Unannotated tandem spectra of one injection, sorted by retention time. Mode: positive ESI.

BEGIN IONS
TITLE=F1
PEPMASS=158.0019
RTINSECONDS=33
78.9967 7
84.9592 3
97.0070 36
106.9913 41
120.0229 2
123.9539 2
125.0017 100
130.0070 3
148.0174 5
158.0017 2
END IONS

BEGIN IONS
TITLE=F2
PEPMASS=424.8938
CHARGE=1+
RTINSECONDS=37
90.9762 100
220.9334 82
288.9203 52
360.8501 4
END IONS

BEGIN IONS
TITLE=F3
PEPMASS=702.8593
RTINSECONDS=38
90.9761 36
158.9632 45
226.9503 100
294.9375 6
362.9244 21
430.9113 6
END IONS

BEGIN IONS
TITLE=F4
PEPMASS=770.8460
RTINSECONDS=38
90.9761 30
158.9631 47
226.9502 100
294.9362 5
362.9240 24
430.9110 14
END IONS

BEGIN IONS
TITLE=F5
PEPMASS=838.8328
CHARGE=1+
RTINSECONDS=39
90.9761 23
103.0039 2
158.9632 42
159.9311 2
226.9503 100
294.9380 8
354.3140 2
362.9243 34
370.7380 2
430.9108 26
498.8996 5
533.8718 2
770.3250 2
END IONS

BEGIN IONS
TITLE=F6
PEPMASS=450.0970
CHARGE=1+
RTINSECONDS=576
79.0539 72
81.0695 84
102.0543 80
124.0750 67
133.1003 65
159.0794 100
161.0950 66
195.0556 75
219.0557 91
267.1360 64
378.1443 83
414.1207 68
432.3113 88
450.0981 63
END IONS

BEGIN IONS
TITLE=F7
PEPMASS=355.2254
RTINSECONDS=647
130.9764 9
184.0879 3
243.1008 67
355.2268 100
END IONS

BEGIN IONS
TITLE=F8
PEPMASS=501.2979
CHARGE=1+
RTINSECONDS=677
128.9608 10
241.0853 29
283.2014 100
501.3004 36
END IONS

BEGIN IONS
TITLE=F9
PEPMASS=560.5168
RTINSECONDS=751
85.1007 11
265.0607 69
391.2007 46
517.3408 100
560.5172 38
END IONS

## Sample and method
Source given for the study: environmental samples
Instrument: Q Exactive
Preparation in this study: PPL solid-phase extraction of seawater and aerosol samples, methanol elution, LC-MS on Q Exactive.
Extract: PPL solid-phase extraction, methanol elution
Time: bloom 1
Data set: IIN - MART2018 Sea Spray Aerosol
